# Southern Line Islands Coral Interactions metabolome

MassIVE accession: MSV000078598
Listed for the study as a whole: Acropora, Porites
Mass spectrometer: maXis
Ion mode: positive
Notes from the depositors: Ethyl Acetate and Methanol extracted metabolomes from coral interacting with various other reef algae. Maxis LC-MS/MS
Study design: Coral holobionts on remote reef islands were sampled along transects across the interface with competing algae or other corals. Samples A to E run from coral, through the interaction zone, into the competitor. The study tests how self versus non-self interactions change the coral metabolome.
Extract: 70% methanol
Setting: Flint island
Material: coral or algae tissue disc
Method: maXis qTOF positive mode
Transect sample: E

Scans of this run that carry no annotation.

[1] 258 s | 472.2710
strong (>30%): 133.0901 144.0793 221.1407 301.1681 375.9210 380.2554 388.9085 394.4032 423.8263 469.7530

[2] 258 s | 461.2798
strong (>30%): 123.0681 124.0770 133.0897 144.0751 166.0816 188.0950 336.9798 361.8429 394.8895 458.7645

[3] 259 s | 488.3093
strong (>30%): 129.0905 185.1179 222.1155 263.0182 318.9772 332.8902 350.4138 368.9840 369.8448 374.9260

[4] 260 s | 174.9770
strong (>30%): 99.0083 102.9461 114.0844 116.9306 127.0232 132.9109 134.9447 138.9461 156.9604 160.1191

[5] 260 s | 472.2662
strong (>30%): 133.0877 166.0912 188.0998 361.8890 373.8600 375.8986 379.3835 397.9655 420.8864 429.6944

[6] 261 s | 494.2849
strong (>30%): 133.0946 144.0766 175.0991 232.1248 254.1378 325.1696 359.8853 393.4483 412.2988 491.7850

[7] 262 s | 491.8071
strong (>30%): 101.0687 144.0838 166.0923 188.1010 217.1021 365.8833 390.3003 456.0712 486.4326 488.7795

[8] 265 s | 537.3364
strong (>30%): 177.1139 247.1365 293.1441 303.0196 306.8705 366.4507 373.0486 524.7472 535.7925 537.3287

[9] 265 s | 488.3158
strong (>30%): 143.0725 290.9265 303.1617 373.0755 375.9026 377.8577 390.8508 410.3773 422.8404 430.8340

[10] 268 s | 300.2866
strong (>30%): 140.1440
medium (5-30%): 159.1181 213.1258 215.9741 225.1056 230.9308 235.1727 260.9161 263.7361 264.2334

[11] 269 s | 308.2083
strong (>30%): 210.1297 238.1512
medium (5-30%): 105.0711 116.9851 133.0622 133.1013 185.0601 211.1301 225.2292 228.9964

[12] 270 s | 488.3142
strong (>30%): 89.0623 139.0749 168.0290 185.0844 189.0396 278.9660 392.8317 428.8524 467.8380 470.2808

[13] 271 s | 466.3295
strong (>30%): 159.1206 199.1523 209.1251 211.1459 213.1629 227.1452 227.1762 319.2441 337.2494 412.2808

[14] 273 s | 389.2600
strong (>30%): 107.0555 162.0845 198.8990 216.1821 255.9145 269.9325 278.1395 288.8831 316.9231 346.8916

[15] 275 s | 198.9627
strong (>30%): 118.1161 120.9517 122.9513 123.0839 138.9584 139.9530 156.9622 158.9734 174.9770 176.9766

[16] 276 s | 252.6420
strong (>30%): 98.9765 122.9380 130.0149 143.0390 175.1146 214.9195 214.9516 216.9352 231.1460 234.9506

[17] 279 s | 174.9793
strong (>30%): 134.9446 137.0311 138.9519 142.9795 156.9664
medium (5-30%): 90.9795 116.9313 123.0109 136.9752 158.9751

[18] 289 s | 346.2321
strong (>30%): 174.0739 174.1258 230.1394
medium (5-30%): 236.1506 243.0110 263.1122 272.2031 309.8900 329.8753 334.2751

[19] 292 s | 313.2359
strong (>30%): 171.1004 185.1208 198.1250 212.1045 212.1412 213.8793 229.9162 238.9298 268.2029 287.9263

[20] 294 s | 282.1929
strong (>30%): 171.1038 184.1125 210.1293
medium (5-30%): 93.0678 129.0545 130.0377 144.0502 203.1004 206.8818 206.9133

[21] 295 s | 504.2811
strong (>30%): 170.0087 229.0840 230.0399 379.8175 402.0533 404.8517 408.8502 425.3607 443.7773 486.2658

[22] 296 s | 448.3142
strong (>30%): 198.0408 289.1127 315.1783 326.9680 340.3535 348.9403 359.8281 380.4071 398.8827 445.2695

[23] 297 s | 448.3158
strong (>30%): 163.1453 177.1274 213.1638 240.1835 253.1454 294.2353 320.2468 338.2968 350.2243 358.8661

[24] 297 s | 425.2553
strong (>30%): 203.0774 225.1636 243.1103 283.1389 284.1484 309.1761 341.1845 342.9030 351.0032 362.8398

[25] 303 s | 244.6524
strong (>30%): 121.0672 135.0529 140.1457 149.1272 185.0547 191.9377 212.9196 213.0910 214.9370 228.2411

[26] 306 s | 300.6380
strong (>30%): 95.0877 111.0751 194.0919 221.9052 228.9062 244.1013 244.1230 251.9371 253.1454 264.1301

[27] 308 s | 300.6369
strong (>30%): 132.1066 140.1426 190.1386 221.0018 242.9085 244.1301 255.0329 255.1655 255.1919 265.2017

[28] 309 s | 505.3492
strong (>30%): 193.0145 195.0245 329.0874 351.8087 353.3709 359.0920 371.0477 375.3193 442.6706 500.7712

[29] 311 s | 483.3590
strong (>30%): 337.2535 338.2592 412.2855 413.2850
medium (5-30%): 117.0908 118.8483 209.1324 284.2134 339.2642 355.0384

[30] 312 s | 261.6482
strong (>30%): 105.0745 166.0769 185.0863 188.0998 214.1385 218.9446 231.1423 232.1368 235.1197 255.2050

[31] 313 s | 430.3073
strong (>30%): 137.0919 158.0817 159.1195 185.1333 199.1494 209.1308 210.1343 319.2412 337.2505 412.2845

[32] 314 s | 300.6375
strong (>30%): 95.0870 197.1092 226.0994 235.1209 244.0888 244.1310 246.1142 253.1373 256.1722 286.1390

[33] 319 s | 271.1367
strong (>30%): 101.0305 111.0457 115.0387 135.0625 147.9653 183.0732 185.0791 185.1197 201.0829 219.0901

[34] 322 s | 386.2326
strong (>30%): 124.0506 132.1044 175.1489 183.0698 185.1117 201.0801 219.0910 237.0993 255.1920 268.0716

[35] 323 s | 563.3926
strong (>30%): 298.2122 307.1840 334.8753 357.0773 409.8446 428.7455 428.8403 436.9068 543.3275 546.2216

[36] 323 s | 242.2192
strong (>30%): 95.1103 96.0872 108.9977 115.0045 134.9400 144.9760 183.0730 202.0861 216.9404 239.9398

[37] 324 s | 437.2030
strong (>30%): 264.8712 269.1381 289.9560 313.1357 317.3621 335.8411 338.3260 350.2018 380.1083 402.8836

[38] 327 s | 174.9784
strong (>30%): 174.9756
medium (5-30%): 90.9772 109.9391 116.9272 121.9559 124.0130 134.9427 138.9484 149.0836 156.9725

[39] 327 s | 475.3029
strong (>30%): 164.9119 249.1776 251.1892 280.0580 283.1039 331.3557 392.2371 417.8295 429.2772 431.2837

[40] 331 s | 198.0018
strong (>30%): 106.9918 122.9497 134.9427 138.9668 141.9537 156.9595 156.9778 169.0736 174.9709 175.0000

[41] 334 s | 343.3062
strong (>30%): 240.2315
medium (5-30%): 95.0871 140.9001 156.0353 183.1737 197.0842 215.0919 241.2375 251.1324 305.0462

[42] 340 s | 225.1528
strong (>30%): 101.9460 114.9553 118.9696 120.0924 131.0449 140.9613 153.9363 156.9718 171.1045 209.1147

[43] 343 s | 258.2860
strong (>30%): 97.0630 132.0812 146.0129 162.1221 188.0310 198.9178 200.9500 214.9338 216.9273 255.8724

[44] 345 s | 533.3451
strong (>30%): 129.0907 236.1261 306.1838 385.9944 430.9121 442.8261 453.4901 455.1021 464.9287 531.2729

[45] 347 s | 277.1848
strong (>30%): 117.0174 136.1123 171.1158 176.9392 191.9515 200.9587 216.9484 224.9037 234.9496 235.9088

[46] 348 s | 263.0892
strong (>30%): 116.0570 132.0437 175.0698 190.0623 206.0883 207.0884 217.0753 220.9544 235.0878 236.1718

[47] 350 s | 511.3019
strong (>30%): 210.1005 240.2792 310.3457 365.1295 368.8432 374.8650 413.2487 422.8073 478.1275 508.2823

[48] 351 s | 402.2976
strong (>30%): 174.0770 230.1360 286.2013
medium (5-30%): 60.0103 185.1180 226.1025 290.1494 300.8890 319.1591 361.0414

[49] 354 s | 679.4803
strong (>30%): 221.1560 246.2300 284.9084 323.1433 404.1436 415.3515 438.1897 453.1726 616.2123 655.3928

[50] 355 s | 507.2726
strong (>30%): 140.1426 262.1018 344.4154 345.2063 368.8122 403.2747 426.8271 449.2274 451.2503 504.8147

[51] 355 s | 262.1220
strong (>30%): 260.2350
medium (5-30%): 105.0732 112.9921 118.1504 131.0005 146.0636 156.0322 214.2255 217.0371 223.0094

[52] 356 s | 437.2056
strong (>30%): 132.0928 160.0836 195.0940 205.1618 216.9462 229.0898 240.1401 297.2347 337.2248 435.2690

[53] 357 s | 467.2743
strong (>30%): 160.0080 161.1354 236.1506 253.1832 309.2174 336.8083 394.8660 452.3544 465.2787 465.3832

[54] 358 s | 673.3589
strong (>30%): 117.0844 181.0803 203.0098 289.1403 358.1995 402.9762 506.1044 523.7994 555.8562 671.3963

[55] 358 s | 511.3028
strong (>30%): 213.2279 239.1639 249.9134 263.0737 277.0982 332.2586 361.1702 412.8809 419.3525 509.2813

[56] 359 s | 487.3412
strong (>30%): 121.1003 135.1183 250.9402 269.1059 280.1329 345.1516 361.9309 419.2018 430.8836 445.2826

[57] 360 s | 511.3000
strong (>30%): 121.1023 240.1465 282.3138 339.1613 353.1581 380.8577 389.9106 418.8346 509.2887 509.7685

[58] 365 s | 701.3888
strong (>30%): 437.1937
medium (5-30%): 135.1229 161.0953 311.2372 346.8805 363.1890 437.2569 438.1927 440.7307 443.2203

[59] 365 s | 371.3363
strong (>30%): 268.2618
medium (5-30%): 109.1058 128.0503 131.0085 259.2746 269.2614 269.3112 296.9212 308.2873 337.1774

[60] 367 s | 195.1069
strong (>30%): 115.9627 120.9950 121.0310 137.0637 138.9553 147.0877 154.9828 156.9717 171.9605 174.9737
